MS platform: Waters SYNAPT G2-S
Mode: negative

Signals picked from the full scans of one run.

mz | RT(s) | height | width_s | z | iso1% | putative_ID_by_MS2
449.101 | 278 | 3.2e3 | 13 | - | - |
227.127 | 278 | 1.8e3 | 25 | - | - |
495.137 | 278 | 1.6e3 | 13 | - | - |
201.022 | 282 | 6.0e3 | 17 | - | - |
425.139 | 282 | 5.8e3 | 13 | - | - |
385.144 | 282 | 3.2e3 | 36 | - | - |
289.036 | 282 | 2.1e3 | 16 | - | - |
203.127 | 282 | 2.1e3 | 28 | - | - |
363.161 | 282 | 2.0e3 | 20 | 1 | 24 |
395.091 | 282 | 1.9e3 | 23 | - | - |
319.188 | 286 | 1.3e5 | 12 | - | - |
217.016 | 286 | 6.9e3 | 15 | - | - | C8H9O5S-
399.179 | 286 | 4.0e3 | 20 | - | - |
345.151 | 290 | 3.7e4 | 16 | 1 | 17 |
509.230 | 290 | 2.4e4 | 12 | 1 | 28 |
413.137 | 290 | 5.8e3 | 16 | - | - |
577.215 | 290 | 5.8e3 | 15 | - | - |
429.189 | 290 | 4.8e3 | 20 | - | - |
201.112 | 290 | 2.7e3 | 15 | - | - |
389.085 | 293 | 2.2e4 | 12 | - | - |
225.075 | 298 | 1.2e4 | 16 | - | - |
543.271 | 298 | 8.4e3 | 13 | - | - |
247.057 | 298 | 5.5e3 | 13 | - | - |
383.166 | 298 | 3.8e3 | 15 | - | - |
387.161 | 301 | 2.5e3 | 16 | - | - |
399.125 | 301 | 1.8e3 | 20 | - | - |
409.127 | 301 | 1.7e3 | 23 | - | - |
425.176 | 306 | 2.0e4 | 16 | - | - |
174.955 | 306 | 4.8e3 | 89 | - | - |
513.225 | 306 | 3.9e3 | 23 | 1 | 28 |
433.201 | 306 | 3.8e3 | 16 | 1 | 23 |
193.035 | 306 | 2.9e3 | 16 | - | - |
389.140 | 306 | 2.5e3 | 20 | - | - |
411.122 | 306 | 1.8e3 | 23 | - | - |
130.966 | 306 | 1.7e3 | 98 | - | - |
243.122 | 310 | 1.4e4 | 16 | 1 | 10 |
361.145 | 310 | 8.2e3 | 16 | 1 | 15 |
265.103 | 310 | 7.5e3 | 16 | - | - |
229.016 | 310 | 4.4e3 | 16 | - | - |
431.186 | 310 | 2.0e3 | 16 | - | - |
217.016 | 310 | 1.9e3 | 16 | - | - |
248.958 | 314 | 2.0e3 | 68 | - | - |
239.901 | 318 | 2.3e3 | 98 | 1 | 14 |
437.101 | 321 | 1.2e4 | 12 | - | - |
405.169 | 326 | 4.9e3 | 16 | - | - |
112.986 | 326 | 4.3e3 | 84 | - | - |
273.168 | 326 | 2.4e3 | 16 | 1 | 17 |
235.924 | 326 | 1.6e3 | 89 | - | - |
355.098 | 329 | 9.1e3 | 28 | - | - |
199.096 | 329 | 8.6e3 | 16 | - | - |
221.078 | 329 | 6.1e3 | 25 | - | - |
207.065 | 329 | 2.1e3 | 32 | - | - |
473.137 | 334 | 1.2e4 | 13 | - | - |
445.182 | 334 | 4.0e3 | 13 | - | - |
185.117 | 334 | 3.7e3 | 32 | - | - |
541.254 | 334 | 2.9e3 | 28 | - | - |
451.115 | 334 | 2.8e3 | 16 | - | - |
219.064 | 334 | 2.4e3 | 13 | - | - |
217.016 | 334 | 1.8e3 | 12 | - | - |
439.153 | 338 | 2.6e5 | 13 | - | - |
543.270 | 338 | 1.9e4 | 13 | - | - |
462.139 | 338 | 1.2e4 | 13 | - | - |
529.120 | 338 | 8.6e3 | 16 | - | - |
145.930 | 338 | 2.4e3 | 193 | - | - |
377.176 | 342 | 5.7e3 | 15 | - | - |
400.137 | 342 | 3.7e3 | 20 | - | - |
155.107 | 342 | 3.7e3 | 20 | - | - |
239.000 | 342 | 2.0e3 | 12 | - | - |
381.113 | 342 | 1.6e3 | 37 | - | - |
385.145 | 346 | 4.4e3 | 20 | 1 | 23 |
353.083 | 346 | 3.4e3 | 20 | - | - |
511.245 | 346 | 3.4e3 | 15 | - | - |
401.140 | 346 | 2.8e3 | 20 | 1 | 29 |
347.167 | 349 | 8.3e3 | 12 | - | - |
305.097 | 354 | 1.1e4 | 28 | - | - |
243.122 | 354 | 4.4e3 | 17 | - | - |
435.217 | 354 | 2.9e3 | 20 | - | - |
383.166 | 354 | 2.8e3 | 20 | - | - |
265.104 | 354 | 2.1e3 | 28 | - | - |
199.096 | 358 | 3.0e4 | 21 | - | - |
477.226 | 358 | 9.6e3 | 25 | - | - |
449.197 | 358 | 4.8e3 | 20 | - | - |
259.153 | 358 | 2.8e3 | 32 | - | - |
345.151 | 358 | 2.2e3 | 32 | - | - |
409.144 | 358 | 1.8e3 | 37 | - | - |
369.060 | 358 | 1.6e3 | 32 | - | - |
541.256 | 363 | 2.7e5 | 17 | 1 | 25 |
609.241 | 363 | 2.4e4 | 17 | 1 | 29 |
495.215 | 363 | 2.3e4 | 12 | - | - |
427.155 | 363 | 1.8e4 | 25 | - | - |
317.120 | 363 | 1.1e4 | 20 | 1 | 19 |
446.205 | 363 | 1.1e4 | 29 | - | - |
385.106 | 363 | 6.3e3 | 17 | - | - |
361.146 | 363 | 6.2e3 | 21 | 1 | 21 |
677.227 | 363 | 4.2e3 | 20 | - | - |
449.136 | 363 | 3.4e3 | 20 | 1 | 30 |
579.231 | 363 | 3.3e3 | 28 | - | - |
369.114 | 363 | 2.7e3 | 25 | - | - |
425.137 | 363 | 2.0e3 | 20 | - | - |
641.174 | 363 | 1.7e3 | 40 | - | - |
